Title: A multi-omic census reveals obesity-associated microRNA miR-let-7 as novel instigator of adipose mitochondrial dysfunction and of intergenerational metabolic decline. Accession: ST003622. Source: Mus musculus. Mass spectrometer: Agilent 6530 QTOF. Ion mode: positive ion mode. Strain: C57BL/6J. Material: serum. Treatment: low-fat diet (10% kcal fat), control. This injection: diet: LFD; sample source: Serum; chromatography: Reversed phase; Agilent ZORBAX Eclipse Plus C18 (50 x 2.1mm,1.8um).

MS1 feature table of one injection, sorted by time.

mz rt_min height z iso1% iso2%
154.971 2.38 1.2e3 - - -
127.037 2.38 1.0e3 - - -
441.296 2.38 7.8e2 - - -
181.990 2.38 7.2e2 - - -
122.964 2.39 1.4e3 - - -
291.076 2.39 7.2e2 - - -
268.108 2.39 6.7e2 - - -
188.049 2.39 1.5e3 - - -
131.929 2.39 1.3e3 - - -
149.020 2.39 1.3e3 - - -
233.062 2.39 8.5e2 - - -
224.129 2.40 1.3e3 - - -
136.050 2.40 2.5e3 - - -
419.316 2.40 7.7e2 - - -
101.078 2.41 1.1e3 - - -
90.509 2.41 9.7e2 - - -
158.963 2.43 3.5e3 - - -
181.986 2.43 8.8e2 - - -
124.086 2.43 1.2e3 - - -
109.076 2.43 8.8e2 - - -
96.960 2.43 7.1e2 - - -
160.077 2.44 1.9e3 - - -
257.971 2.44 7.2e2 - - -
171.993 2.44 6.6e2 - - -
159.966 2.44 8.2e2 - - -
349.114 2.44 7.6e2 - - -
108.962 2.45 9.0e2 - - -
120.067 2.45 6.6e2 - - -
204.121 2.45 1.0e3 - - -
61.008 2.46 2.5e3 - - -
61.038 2.46 1.4e3 - - -
152.024 2.46 9.4e2 - - -
159.970 2.46 8.8e2 - - -
88.510 2.46 7.1e2 - - -
151.037 2.46 1.1e3 - - -
142.961 2.47 1.1e3 - - -
119.088 2.48 7.4e2 - - -
259.127 2.49 2.4e3 - - -
241.154 2.49 1.3e3 - - -
140.961 2.49 7.4e2 - - -
149.985 2.49 6.8e2 - - -
116.071 2.49 8.5e2 - - -
98.078 2.49 7.9e2 - - -
959.960 2.50 7.6e2 - - -
147.075 2.50 7.1e2 - - -
315.998 2.50 2.7e3 - - -
156.043 2.50 1.5e3 - - -
194.985 2.50 7.3e2 - - -
139.965 2.51 1.3e3 - - -
131.071 2.51 1.3e3 - - -
186.073 2.51 9.6e2 - - -
116.976 2.52 1.6e3 - - -
154.966 2.52 1.4e3 - - -
195.992 2.52 9.8e2 - - -
295.018 2.52 8.4e2 - - -
142.053 2.52 8.4e2 - - -
159.003 2.53 1.3e3 - - -
469.105 2.53 1.1e3 - - -
209.039 2.54 1.8e3 - - -
90.008 2.54 6.8e2 - - -
68.994 2.54 6.8e2 - - -
389.130 2.54 1.2e3 - - -
183.986 2.54 7.9e2 - - -
119.071 2.55 3.8e3 - - -
147.068 2.55 3.0e3 - - -
183.101 2.55 1.0e3 - - -
174.954 2.55 6.7e2 - - -
103.038 2.55 2.8e3 - - -
218.996 2.55 1.5e3 - - -
131.930 2.55 1.2e3 - - -
249.030 2.55 1.0e3 - - -
87.044 2.56 1.0e3 - - -
196.152 2.56 8.3e2 - - -
186.076 2.56 7.5e2 - - -
235.047 2.56 2.6e3 - - -
133.088 2.56 1.6e3 - - -
95.025 2.56 1.1e3 - - -
45.034 2.57 1.3e3 - - -
142.960 2.57 1.1e3 - - -
367.145 2.57 8.0e2 - - -
180.990 2.59 1.2e3 - - -
290.156 2.59 7.6e2 - - -
144.063 2.59 1.3e3 - - -
207.985 2.59 1.1e3 - - -
110.011 2.60 1.5e3 - - -
130.045 2.60 1.0e3 - - -
230.101 2.60 9.5e2 - - -
96.961 2.61 7.1e2 - - -
203.051 2.63 1.2e3 - - -
249.141 2.63 1.0e3 - - -
128.070 2.63 8.5e2 - - -
140.068 2.63 3.2e3 - - -
72.937 2.64 8.4e2 - - -
136.051 2.65 1.6e3 - - -
151.034 2.65 1.1e3 - - -
138.965 2.65 6.8e2 - - -
101.078 2.65 1.1e3 - - -
122.964 2.66 1.7e3 - - -
224.128 2.66 1.0e3 - - -
181.988 2.66 8.7e2 - - -
419.312 2.66 7.0e2 - - -
152.023 2.66 6.7e2 - - -
145.048 2.67 1.9e3 - - -
184.985 2.67 9.5e2 - - -
144.057 2.67 9.2e2 - - -
90.008 2.67 7.5e2 - - -
146.073 2.67 9.9e2 - - -
180.989 2.67 9.7e2 - - -
209.092 2.67 8.5e2 - - -
159.970 2.67 7.1e2 - - -
194.117 2.68 1.3e3 - - -
257.972 2.68 9.1e2 - - -
149.987 2.68 6.7e2 - - -
131.930 2.68 1.2e3 - - -
102.125 2.68 7.4e2 - - -
147.075 2.69 1.1e3 - - -
182.086 2.69 8.3e2 - - -
42.035 2.70 3.8e3 - - -
61.065 2.70 2.1e3 - - -
60.045 2.70 1.5e3 - - -
154.969 2.70 1.3e3 - - -
102.090 2.70 1.0e3 - - -
88.509 2.70 7.1e2 - - -
180.993 2.71 9.3e2 - - -
140.962 2.71 9.2e2 - - -
199.085 2.71 9.0e2 - - -
327.191 2.71 1.5e3 - - -
115.057 2.71 1.0e3 - - -
90.510 2.71 8.7e2 - - -
201.004 2.71 8.6e2 - - -
159.064 2.72 1.3e3 - - -
239.022 2.72 7.9e2 - - -
181.990 2.72 7.1e2 - - -
106.049 2.72 6.9e2 - - -
417.117 2.72 3.4e3 1 30 -
154.966 2.72 1.2e3 - - -
142.059 2.72 1.2e3 - - -
277.027 2.72 8.1e2 - - -
199.082 2.73 8.6e2 - - -
148.075 2.73 7.7e2 - - -
191.080 2.73 6.9e2 - - -
121.139 2.73 3.5e3 - - -
133.058 2.73 1.2e3 - - -
105.069 2.73 7.4e2 - - -
290.161 2.74 2.9e3 - - -
117.055 2.74 1.3e3 - - -
193.097 2.74 1.2e3 - - -
181.986 2.74 8.6e2 - - -
221.092 2.75 1.9e3 - - -
162.085 2.75 1.3e3 - - -
195.994 2.75 1.3e3 - - -
96.963 2.75 6.9e2 - - -
416.121 2.75 2.1e3 - - -
351.181 2.75 9.3e2 - - -
142.056 2.75 7.5e2 - - -
61.037 2.76 1.1e3 - - -
221.095 2.76 1.4e3 - - -
383.203 2.76 8.2e2 - - -
91.504 2.76 7.1e2 - - -
207.982 2.77 8.6e2 - - -
98.984 2.78 2.0e3 - - -
154.969 2.78 1.2e3 - - -
230.099 2.78 1.0e3 - - -
418.122 2.78 8.1e2 - - -
130.046 2.78 9.2e2 - - -
204.085 2.79 1.1e3 - - -
144.061 2.79 9.8e2 - - -
108.961 2.79 6.8e2 - - -
81.521 2.79 3.6e3 - - -
257.966 2.79 7.5e2 - - -
147.075 2.80 8.8e2 - - -
186.076 2.80 8.8e2 - - -
142.961 2.81 1.2e3 - - -
263.076 2.81 1.2e3 - - -
183.987 2.81 1.2e3 - - -
180.990 2.81 1.1e3 - - -
99.044 2.81 7.1e2 - - -
179.990 2.82 3.5e3 - - -
207.985 2.82 8.7e2 - - -
128.070 2.82 7.0e2 - - -
102.013 2.83 4.0e3 - - -
148.095 2.83 9.9e2 - - -
86.097 2.83 9.8e2 - - -
943.990 2.84 1.4e3 - - -
223.989 2.84 1.2e3 - - -
154.967 2.84 1.2e3 - - -
103.040 2.84 1.1e3 - - -
156.042 2.84 1.3e3 - - -
148.098 2.84 9.2e2 - - -
152.024 2.85 6.9e2 - - -
203.054 2.86 8.1e2 - - -
290.164 2.86 7.2e2 - - -
184.985 2.87 8.1e2 - - -
68.993 2.87 9.1e2 - - -
223.992 2.88 1.1e3 - - -
186.077 2.88 8.1e2 - - -
127.039 2.88 7.6e2 - - -
131.930 2.88 1.3e3 - - -
124.087 2.89 1.4e3 - - -
159.968 2.89 9.2e2 - - -
